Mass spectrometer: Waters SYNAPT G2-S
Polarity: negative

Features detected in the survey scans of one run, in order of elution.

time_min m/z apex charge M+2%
7.75 165.092 4.5e2 - -
7.75 408.157 3.7e2 - -
7.75 892.463 2.9e2 - -
7.75 269.045 2.7e2 - -
7.75 261.114 2.7e2 - -
7.77 495.197 1.0e3 - -
7.77 211.134 8.4e2 - -
7.77 351.182 5.3e2 - -
7.77 341.178 4.2e2 - -
7.77 344.271 3.9e2 - -
7.77 137.024 3.9e2 - -
7.77 451.201 3.8e2 - -
7.77 164.927 3.5e2 - -
7.77 249.151 3.4e2 - -
7.77 309.171 3.0e2 - -
7.77 687.279 2.9e2 - -
7.77 152.995 2.6e2 - -
7.79 285.124 8.5e2 - -
7.79 554.324 5.3e2 - -
7.79 622.306 3.6e2 - -
7.80 185.576 6.5e2 - -
7.80 647.330 6.3e2 - -
7.80 859.686 3.6e2 - -
7.80 586.314 3.6e2 - -
7.80 831.589 3.3e2 - -
7.82 283.110 1.4e3 - -
7.82 801.549 5.1e2 - -
7.82 301.072 4.5e2 - -
7.82 656.310 4.5e2 - -
7.82 796.225 4.2e2 - -
7.82 247.134 3.5e2 - -
7.82 276.171 3.4e2 - -
7.84 299.093 1.6e3 - -
7.84 379.122 1.0e3 - -
7.84 317.103 9.1e2 - -
7.84 740.512 6.5e2 - -
7.84 295.610 5.0e2 - -
7.84 687.232 4.0e2 - -
7.84 359.186 3.4e2 - -
7.84 343.155 3.2e2 - -
7.84 879.587 2.8e2 - -
7.86 566.248 1.5e3 1 -
7.86 407.153 1.4e3 - -
7.86 900.557 9.1e2 - -
7.86 249.115 7.6e2 - -
7.86 339.162 6.1e2 - -
7.86 830.580 5.9e2 - -
7.86 386.175 5.9e2 - -
7.86 634.235 5.0e2 - -
7.86 255.120 4.6e2 - -
7.86 179.108 3.2e2 - -
7.86 321.171 3.2e2 - -
7.86 577.277 3.1e2 - -
7.86 773.230 3.0e2 - -
7.86 656.883 3.0e2 - -
7.86 359.140 2.6e2 - -
7.86 541.333 2.6e2 - -
7.86 729.244 2.6e2 - -
7.87 702.223 5.9e2 - -
7.87 874.477 3.4e2 - -
7.87 241.217 3.1e2 - -
7.87 904.521 3.0e2 - -
7.90 848.549 4.8e2 - -
7.90 311.222 4.3e2 - -
7.90 614.340 3.7e2 - -
7.90 538.315 3.6e2 - -
7.90 365.196 3.4e2 - -
7.90 511.268 3.4e2 - -
7.90 325.201 3.1e2 - -
7.92 199.134 1.2e3 - -
7.92 424.246 1.1e3 - -
7.92 267.121 9.5e2 - -
7.92 312.132 5.9e2 - -
7.92 308.098 5.2e2 - -
7.92 301.217 4.8e2 - -
7.92 688.543 4.2e2 - -
7.92 240.910 3.1e2 - -
7.92 309.173 3.0e2 - -
7.92 518.252 2.8e2 - -
7.94 393.138 1.4e3 - -
7.94 209.118 1.0e3 - -
7.94 435.203 9.3e2 - -
7.94 900.494 6.7e2 - -
7.94 925.498 3.6e2 - -
7.94 686.330 3.4e2 - -
7.94 592.324 3.3e2 - -
7.94 306.218 3.1e2 - -
7.95 395.205 1.7e3 - -
7.95 594.271 8.6e2 - -
7.95 233.117 4.4e2 - -
7.95 953.535 4.2e2 - -
7.95 193.080 4.0e2 - -
7.95 463.192 3.6e2 - -
7.95 467.275 3.5e2 - -
7.97 171.103 8.4e2 - -
7.97 671.342 5.3e2 - -
7.97 863.553 4.7e2 - -
7.97 714.554 4.1e2 - -
7.97 682.258 3.5e2 - -
7.97 447.111 3.5e2 - -
